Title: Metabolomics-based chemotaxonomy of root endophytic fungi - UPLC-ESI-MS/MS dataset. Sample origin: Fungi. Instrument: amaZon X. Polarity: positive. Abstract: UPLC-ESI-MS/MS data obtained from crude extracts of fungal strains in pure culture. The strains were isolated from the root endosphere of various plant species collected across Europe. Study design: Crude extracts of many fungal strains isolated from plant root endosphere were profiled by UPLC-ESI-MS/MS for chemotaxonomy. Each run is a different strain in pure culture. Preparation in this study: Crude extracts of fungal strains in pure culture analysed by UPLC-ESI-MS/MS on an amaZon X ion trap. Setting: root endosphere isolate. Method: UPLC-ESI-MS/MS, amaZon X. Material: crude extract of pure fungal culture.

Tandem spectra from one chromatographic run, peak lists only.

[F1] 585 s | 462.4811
175.148(75) | 255.195(91) | 263.212(80) |
281.165(88) | 305.156(313) | 332.225(59) |
342.146(166) | 343.252(57) | 360.259(366) |
361.207(115) | 384.180(75) | 402.172(102) |
403.276(123) | 414.213(70) | 421.323(155) |
425.234(44) | 426.254(148) | 427.261(89) |
443.144(46) | 444.176(999) | 445.202(355) |
446.268(62)

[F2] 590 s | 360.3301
130.037(111) | 156.028(46) | 163.118(57) |
175.134(181) | 177.193(115) | 186.088(42) |
187.112(30) | 203.203(46) | 205.225(58) |
213.152(34) | 234.104(35) | 274.107(39) |
290.117(33) | 324.152(32) | 330.171(72) |
331.152(64) | 332.184(370) | 340.225(100) |
341.196(67) | 342.155(999) | 343.189(115)

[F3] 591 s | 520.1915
166.147(35) | 184.050(349) | 270.119(39) |
342.224(60) | 351.223(42) | 365.160(59) |
404.331(49) | 416.197(57) | 420.345(37) |
426.153(36) | 444.231(126) | 475.352(42) |
479.086(38) | 482.176(53) | 486.187(61) |
488.043(40) | 492.203(57) | 500.187(36) |
501.303(41) | 502.260(999) | 503.285(375) |
504.135(56)

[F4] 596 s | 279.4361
109.111(316) | 123.123(331) | 135.127(311) |
137.129(415) | 145.107(175) | 147.106(385) |
149.141(399) | 151.163(299) | 159.166(231) |
161.126(279) | 163.168(262) | 165.122(261) |
173.115(371) | 177.137(365) | 181.139(190) |
187.136(351) | 191.093(203) | 195.110(280) |
209.123(321) | 223.152(448) | 243.169(999) |
261.156(577)

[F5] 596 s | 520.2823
298.085(35) | 314.175(45) | 324.163(37) |
342.160(270) | 343.264(45) | 360.206(63) |
426.122(61) | 448.435(61) | 474.185(63) |
484.197(102) | 485.194(69) | 488.156(74) |
501.293(54) | 502.182(999) | 503.142(236)

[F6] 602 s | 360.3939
130.086(36) | 170.097(42) | 175.146(230) |
176.207(40) | 177.176(83) | 186.089(64) |
332.177(260) | 333.203(57) | 342.197(999) |
343.157(218)

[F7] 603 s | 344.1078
120.158(259) | 130.052(230) | 170.008(296) |
173.148(336) | 187.143(305) | 201.114(185) |
213.149(483) | 234.087(285) | 246.113(498) |
253.153(171) | 272.150(296) | 274.068(270) |
281.190(185) | 286.120(641) | 288.114(999) |
289.128(237) | 297.151(159) | 300.186(895) |
301.194(248) | 312.148(154) | 314.197(263) |
324.142(193)

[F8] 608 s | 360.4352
130.077(40) | 170.098(35) | 175.160(186) |
177.150(41) | 186.017(51) | 205.170(36) |
288.102(31) | 332.187(245) | 333.199(55) |
342.164(999) | 343.172(191)

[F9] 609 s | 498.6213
236.145(127) | 480.321(999) | 481.353(301) |
482.327(79)

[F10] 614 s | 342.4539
142.075(129) | 145.070(183) | 170.049(180) |
173.155(276) | 187.179(166) | 211.126(119) |
213.164(339) | 224.090(176) | 227.173(180) |
234.113(185) | 246.118(232) | 248.075(182) |
255.139(175) | 272.148(113) | 274.112(205) |
283.161(122) | 286.100(519) | 288.138(999) |
300.113(448) | 312.112(141) | 324.158(136) |
325.193(116)

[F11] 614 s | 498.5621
236.138(77) | 429.091(31) | 457.101(134) |
480.385(999) | 481.326(316) | 482.339(44)

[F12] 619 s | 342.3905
130.055(125) | 142.042(95) | 173.133(179) |
187.164(154) | 213.107(343) | 224.097(117) |
227.181(92) | 234.089(88) | 246.060(111) |
255.167(80) | 272.183(73) | 274.143(190) |
281.222(110) | 283.115(213) | 286.087(251) |
288.134(999) | 289.122(201) | 300.156(717) |
301.129(132) | 312.173(112) | 324.181(126) |
325.137(113)

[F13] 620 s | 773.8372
386.091(57) | 413.135(105) | 414.124(149) |
415.119(61) | 416.124(228) | 539.077(69) |
596.081(54) | 598.223(69) | 609.114(323) |
610.111(147) | 611.158(63) | 713.271(197) |
714.271(109) | 717.289(53) | 725.298(65) |
741.362(70) | 742.304(999) | 743.264(814) |
744.294(279) | 745.265(139) | 755.216(61) |
757.274(53)

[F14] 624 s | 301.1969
123.147(53) | 157.053(112) | 170.115(68) |
170.990(89) | 175.084(78) | 187.212(52) |
197.178(57) | 213.086(64) | 239.085(107) |
245.023(999) | 253.116(97) | 255.178(82) |
264.241(100) | 278.178(166) | 280.969(319) |
281.308(144) | 282.195(240) | 283.262(110) |
284.272(168) | 291.272(96)

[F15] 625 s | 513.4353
283.111(53) | 309.147(61) | 335.161(105) |
342.197(174) | 343.136(51) | 360.187(166) |
370.215(46) | 387.170(44) | 460.278(209) |
461.287(66) | 467.300(56) | 468.224(45) |
477.194(69) | 478.260(329) | 479.330(131) |
481.207(49) | 483.294(60) | 485.245(48) |
494.172(53) | 495.288(999) | 496.236(456) |
497.263(73)

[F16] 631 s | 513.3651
213.239(47) | 248.053(68) | 283.173(57) |
309.258(48) | 342.143(163) | 358.303(46) |
360.197(119) | 400.062(58) | 414.065(82) |
453.184(56) | 460.279(123) | 476.169(52) |
477.266(65) | 478.306(423) | 479.313(105) |
481.161(128) | 482.211(65) | 483.350(86) |
494.224(160) | 495.290(999) | 496.270(557) |
497.245(103)

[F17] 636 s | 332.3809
177.138(55) | 191.124(37) | 223.051(82) |
240.267(999) | 241.240(127) | 245.242(31) |
253.084(33) | 255.146(57) | 271.141(112) |
273.200(158) | 274.110(33) | 284.238(50) |
295.149(40) | 302.194(92) | 312.144(164) |
313.169(65)

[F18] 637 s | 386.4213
175.109(232) | 182.080(46) | 212.063(65) |
314.207(45) | 324.172(31) | 358.208(55) |
368.181(999) | 369.196(205)

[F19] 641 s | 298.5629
143.170(665) | 165.030(446) | 219.022(583) |
268.240(463) | 279.180(999) | 280.199(76)

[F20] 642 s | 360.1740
130.081(53) | 156.044(41) | 170.059(56) |
175.170(230) | 176.143(40) | 177.191(127) |
203.203(32) | 205.177(52) | 332.183(260) |
333.188(54) | 342.167(999) | 343.160(237)

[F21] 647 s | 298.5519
115.959(32) | 123.053(39) | 141.182(52) |
164.116(52) | 179.976(61) | 183.095(424) |
227.056(87) | 233.989(34) | 251.116(55) |
261.115(62) | 263.172(142) | 270.278(105) |
278.803(30) | 279.199(999) | 279.799(41) |
280.212(147) | 281.101(131)

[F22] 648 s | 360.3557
105.133(31) | 130.089(42) | 156.065(33) |
170.110(42) | 175.128(264) | 176.144(31) |
177.172(118) | 186.061(87) | 205.190(33) |
276.135(37) | 300.239(40) | 314.195(43) |
332.181(440) | 333.232(62) | 342.149(999) |
343.178(264)

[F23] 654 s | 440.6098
259.122(34) | 283.255(261) | 284.286(53) |
300.288(103) | 340.353(999) | 341.311(238)

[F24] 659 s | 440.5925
233.173(40) | 283.284(296) | 284.282(79) |
300.280(107) | 315.141(57) | 340.301(999) |
341.304(214) | 421.167(38) | 422.277(44) |
423.297(37)

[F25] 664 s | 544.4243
173.043(44) | 175.123(64) | 189.022(35) |
267.168(30) | 269.169(38) | 377.295(999) |
378.274(238) | 393.259(160) | 394.238(36) |
411.305(145) | 510.328(38) | 529.252(35)

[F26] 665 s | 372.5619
120.118(180) | 173.179(55) | 175.158(115) |
186.066(42) | 187.182(170) | 196.079(42) |
198.065(189) | 217.087(67) | 259.018(168) |
260.028(70) | 297.195(40) | 300.113(69) |
326.268(49) | 328.344(95) | 336.226(66) |
342.147(97) | 344.103(45) | 353.239(159) |
354.151(999) | 355.140(136) | 356.053(75) |
358.236(69)

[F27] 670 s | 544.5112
159.080(43) | 173.097(62) | 175.095(92) |
177.084(46) | 239.145(56) | 309.117(48) |
324.096(45) | 377.310(999) | 378.304(250) |
393.270(173) | 394.742(46) | 411.287(165) |
416.246(51) | 463.258(106) | 499.216(68) |
511.291(48) | 525.201(145) | 526.208(147) |
527.128(101) | 528.382(67) | 529.248(71) |
529.404(46)

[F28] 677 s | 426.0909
207.117(32) | 281.122(90) | 339.246(31) |
365.172(999) | 366.196(225) | 367.218(44) |
369.072(38) | 407.275(256) | 408.300(62) |
409.320(212)

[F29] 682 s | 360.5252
175.138(159) | 177.150(51) | 268.298(999) |
269.273(141) | 332.179(123) | 333.181(44) |
341.387(37) | 342.171(532) | 343.157(101)

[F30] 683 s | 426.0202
173.103(49) | 245.151(102) | 281.118(109) |
283.078(94) | 297.231(58) | 299.144(57) |
309.121(64) | 323.234(70) | 327.199(68) |
355.198(49) | 365.176(999) | 366.157(195) |
367.266(77) | 379.274(107) | 380.306(49) |
381.331(61) | 389.198(92) | 390.244(54) |
406.303(141) | 407.303(748) | 408.316(275) |
409.244(165)

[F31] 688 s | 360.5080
130.104(48) | 147.056(45) | 156.074(35) |
170.070(53) | 175.120(296) | 177.147(148) |
186.054(64) | 187.124(39) | 205.177(66) |
213.197(31) | 268.317(419) | 314.116(40) |
332.207(391) | 333.164(60) | 340.288(62) |
341.340(50) | 342.185(999) | 343.173(165)

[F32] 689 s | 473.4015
245.147(374) | 295.122(236) | 347.122(206) |
349.141(212) | 373.340(198) | 375.255(627) |
376.310(225) | 377.131(190) | 393.262(322) |
417.125(266) | 427.272(794) | 428.285(274) |
437.327(224) | 440.242(608) | 441.322(426) |
442.299(254) | 444.205(279) | 453.244(437) |
454.255(779) | 455.306(999) | 456.257(761) |
457.246(287)

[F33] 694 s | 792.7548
266.031(117) | 285.087(55) | 298.135(158) |
370.121(358) | 371.216(104) | 384.128(479) |
385.143(190) | 388.105(59) | 402.244(120) |
459.121(92) | 531.190(873) | 532.259(279) |
533.292(56) | 545.219(194) | 559.186(721) |
560.205(248) | 575.185(146) | 631.235(999) |
632.240(236) | 633.201(87) | 645.251(556) |
646.189(181)

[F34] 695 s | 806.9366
244.133(33) | 266.116(137) | 284.113(46) |
384.177(713) | 385.163(208) | 386.170(36) |
402.194(59) | 545.214(331) | 546.187(93) |
645.245(999) | 646.234(336) | 647.260(42)

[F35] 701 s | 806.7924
266.072(135) | 284.134(50) | 384.172(999) |
385.173(247) | 386.213(31) | 402.085(39) |
545.190(401) | 546.163(100) | 645.249(990) |
646.205(343) | 647.220(43)

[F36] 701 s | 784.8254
233.872(40) | 234.098(126) | 244.121(467) |
245.067(106) | 262.095(999) | 263.092(73) |
280.181(43) | 362.151(136) | 441.206(43) |
495.204(59) | 523.182(173) | 524.174(40) |
540.662(56) | 541.219(217) | 605.215(31) |
623.185(89)

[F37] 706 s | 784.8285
234.076(164) | 244.128(466) | 245.145(113) |
262.113(999) | 263.156(93) | 362.150(150) |
363.151(54) | 495.180(88) | 523.221(310) |
524.221(72) | 540.196(38) | 541.193(207) |
542.088(32) | 623.227(100) | 656.310(41) |
756.321(100) | 757.341(48)

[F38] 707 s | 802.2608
784.366(999) | 785.310(464) | 786.304(48)

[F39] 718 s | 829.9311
244.128(169) | 262.123(217) | 523.170(62) |
540.849(31) | 541.180(141) | 784.328(999) |
785.297(323)

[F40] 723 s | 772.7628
266.079(90) | 350.167(379) | 351.152(62) |
368.208(44) | 384.143(775) | 385.138(220) |
402.170(62) | 421.297(58) | 511.290(225) |
512.252(109) | 545.199(141) | 546.222(98) |
609.119(72) | 611.265(999) | 612.241(221) |
613.273(55) | 645.232(469) | 646.279(96) |
675.541(51) | 693.085(63) | 693.390(87) |
754.408(47)

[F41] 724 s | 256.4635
108.998(168) | 109.144(104) | 116.153(999) |
130.150(208) | 134.084(168) | 144.184(580) |
145.015(339) | 147.052(119) | 158.957(490) |
163.178(289) | 172.090(167) | 181.115(173) |
182.178(95) | 186.159(329) | 199.226(490) |
214.197(429) | 214.866(163) | 219.155(343) |
224.022(194) | 229.084(92) | 237.140(188) |
238.209(114)

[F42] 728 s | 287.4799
121.121(99) | 123.149(140) | 135.091(74) |
137.123(45) | 147.133(79) | 149.129(55) |
159.154(71) | 161.138(237) | 163.087(121) |
173.133(51) | 175.100(465) | 176.139(90) |
189.118(152) | 199.106(106) | 203.159(169) |
213.145(222) | 217.141(51) | 229.167(59) |
231.108(117) | 243.255(41) | 269.215(999) |
270.201(232)

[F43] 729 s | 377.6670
157.096(197) | 159.112(153) | 171.130(226) |
183.135(122) | 185.148(77) | 197.126(133) |
211.136(97) | 225.179(74) | 227.180(86) |
237.124(90) | 251.186(435) | 252.223(107) |
253.214(284) | 254.196(71) | 265.150(61) |
269.227(100) | 283.265(129) | 293.191(999) |
294.159(220) | 297.204(105) | 307.175(190) |
335.276(78)

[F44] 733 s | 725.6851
251.183(37) | 277.205(36) | 295.240(34) |
377.227(51) | 393.271(34) | 399.317(57) |
405.307(117) | 417.290(132) | 418.336(38) |
423.303(95) | 435.299(999) | 436.303(264) |
453.323(532) | 454.209(193) | 677.484(33) |
690.300(38) | 695.336(65) | 696.355(58) |
706.987(43) | 707.436(131) | 707.832(38) |
708.459(63)

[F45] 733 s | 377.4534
139.169(138) | 157.104(218) | 159.076(274) |
171.084(376) | 183.020(180) | 195.138(154) |
197.090(197) | 209.131(196) | 223.130(133) |
225.151(136) | 237.114(202) | 249.135(292) |
250.137(194) | 251.178(489) | 252.153(148) |
253.147(327) | 269.163(162) | 293.231(999) |
294.131(141) | 297.261(172) | 307.157(203) |
335.160(170)

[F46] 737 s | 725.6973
251.160(75) | 329.233(33) | 377.274(55) |
399.330(30) | 405.345(166) | 417.284(164) |
418.340(37) | 423.329(156) | 435.288(999) |
436.302(341) | 453.276(598) | 454.281(160) |
689.489(85) | 690.557(30) | 694.941(50) |
695.520(59) | 706.953(68) | 707.536(175) |
708.178(55) | 708.544(57)

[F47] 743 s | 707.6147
249.125(107) | 267.041(71) | 269.194(73) |
277.253(49) | 295.219(87) | 313.231(60) |
359.247(44) | 377.148(43) | 399.324(240) |
400.445(65) | 405.317(156) | 417.288(582) |
418.253(201) | 435.221(999) | 436.291(196) |
437.266(42) | 453.232(180) | 631.458(72) |
671.509(51) | 689.411(819) | 690.375(350) |
705.425(44)

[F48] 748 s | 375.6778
155.108(39) | 157.098(58) | 183.126(59) |
195.047(50) | 197.116(93) | 207.053(96) |
209.190(93) | 211.146(41) | 223.086(90) |
225.138(230) | 226.171(48) | 234.168(35) |
235.095(87) | 249.143(999) | 250.177(494) |
251.164(381) | 252.165(35) | 263.134(90) |
277.213(90) | 291.233(124) | 305.273(50) |
335.260(37)

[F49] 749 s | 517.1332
281.222(120) | 309.266(135) | 319.212(94) |
339.087(119) | 350.248(84) | 367.180(97) |
375.265(99) | 379.141(156) | 391.022(118) |
393.140(356) | 395.299(567) | 401.299(275) |
402.297(193) | 405.141(99) | 419.338(436) |
420.327(166) | 433.213(96) | 435.269(140) |
437.310(999) | 438.374(229) | 447.196(110) |
461.213(262)

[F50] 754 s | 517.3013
249.141(88) | 275.172(93) | 281.250(122) |
309.216(148) | 321.243(93) | 339.140(231) |
363.265(164) | 367.162(113) | 375.345(85) |
379.139(281) | 391.093(114) | 393.170(229) |
401.289(457) | 402.327(96) | 407.111(87) |
419.312(459) | 420.291(155) | 435.215(104) |
437.343(999) | 438.360(345) | 447.193(100) |
461.188(410)

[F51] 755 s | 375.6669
157.110(65) | 195.114(62) | 197.120(103) |
207.081(101) | 209.159(110) | 211.117(68) |
221.131(53) | 223.147(80) | 225.131(232) |
226.172(61) | 235.084(67) | 249.133(999) |
250.172(372) | 251.149(363) | 263.139(62) |
277.094(48) | 291.195(82) | 295.160(59) |
305.188(71) | 306.188(35) | 319.193(46) |
332.250(36)

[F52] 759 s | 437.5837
183.128(209) | 197.118(272) | 211.184(208) |
223.161(232) | 259.138(293) | 267.177(579) |
275.209(301) | 281.248(261) | 293.209(251) |
299.168(798) | 307.225(479) | 309.227(281) |
311.202(232) | 313.186(636) | 339.246(231) |
367.283(201) | 381.287(999) | 395.238(293) |
401.291(839) | 402.266(280) | 419.284(841) |
420.274(296)

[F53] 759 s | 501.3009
267.257(73) | 277.138(149) | 299.173(90) |
307.213(210) | 309.210(80) | 323.098(108) |
363.111(134) | 375.161(113) | 377.218(106) |
403.297(581) | 404.305(184) | 421.347(360) |
422.378(118) | 437.305(90) | 438.337(168) |
439.337(999) | 440.322(136) | 445.178(184) |
464.264(83) | 481.324(207) | 482.283(174) |
483.285(78)

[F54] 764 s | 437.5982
195.083(206) | 211.072(263) | 259.174(434) |
265.157(230) | 267.160(421) | 275.248(339) |
277.161(202) | 281.183(227) | 293.202(273) |
298.350(201) | 299.167(527) | 307.279(306) |
309.262(261) | 313.192(350) | 337.249(196) |
339.235(425) | 341.258(205) | 353.183(242) |
381.280(758) | 401.284(767) | 419.288(999) |
420.348(316)

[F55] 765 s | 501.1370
183.165(99) | 209.145(105) | 225.168(155) |
267.218(165) | 277.194(278) | 281.167(103) |
307.249(282) | 309.219(148) | 323.068(136) |
347.204(95) | 363.165(238) | 375.224(143) |
377.131(183) | 403.285(999) | 404.306(250) |
417.176(106) | 421.339(467) | 422.357(162) |
439.322(141) | 445.199(354) | 446.228(181) |
482.392(148)

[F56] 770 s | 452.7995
312.344(999) | 313.390(245)

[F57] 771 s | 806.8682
266.160(110) | 284.133(54) | 384.178(835) |
385.147(170) | 402.163(43) | 435.247(33) |
453.283(140) | 455.315(52) | 471.237(120) |
472.197(47) | 473.140(49) | 513.327(34) |
545.203(394) | 546.241(77) | 645.247(999) |
646.208(333) | 647.272(80) | 725.254(163) |
726.350(69)

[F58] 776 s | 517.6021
277.177(86) | 293.103(99) | 307.189(107) |
309.216(103) | 327.056(81) | 339.117(169) |
363.261(121) | 367.140(100) | 375.225(99) |
379.164(255) | 380.131(84) | 391.079(164) |
393.154(159) | 394.189(82) | 401.280(334) |
419.294(588) | 420.274(188) | 437.349(999) |
438.306(296) | 447.217(109) | 461.205(274) |
498.342(117)

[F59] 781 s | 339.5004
143.103(36) | 153.138(44) | 163.160(45) |
167.154(35) | 171.131(44) | 181.147(34) |
185.170(44) | 191.175(34) | 199.179(43) |
205.170(32) | 209.172(38) | 213.173(57) |
223.149(35) | 227.242(34) | 241.172(92) |
255.218(117) | 269.178(48) | 303.298(295) |
304.333(52) | 321.287(999) | 322.297(141)

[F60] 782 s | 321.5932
109.066(35) | 121.108(114) | 122.930(33) |
137.156(63) | 149.169(116) | 163.199(35) |
177.144(77) | 191.110(41) | 205.154(38) |
221.207(35) | 233.208(54) | 247.184(49) |
303.270(999) | 304.285(128)

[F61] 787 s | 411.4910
173.102(106) | 175.161(76) | 191.132(271) |
213.148(51) | 215.172(91) | 231.148(61) |
267.156(69) | 269.204(34) | 309.196(36) |
323.236(47) | 393.321(999) | 394.280(304)

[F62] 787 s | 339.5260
135.053(92) | 171.058(148) | 173.115(95) |
195.173(75) | 206.178(119) | 223.116(89) |
227.209(88) | 236.991(77) | 241.022(102) |
241.292(97) | 250.116(124) | 251.179(168) |
255.165(115) | 256.263(80) | 263.272(89) |
266.959(89) | 275.147(100) | 279.178(114) |
303.216(460) | 320.125(201) | 321.260(999) |
322.316(278)

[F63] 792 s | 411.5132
173.127(81) | 175.141(65) | 191.095(176) |
213.115(38) | 215.130(77) | 229.179(34) |
231.096(50) | 267.146(74) | 269.135(73) |
309.190(31) | 323.207(81) | 393.275(999) |
394.254(250)
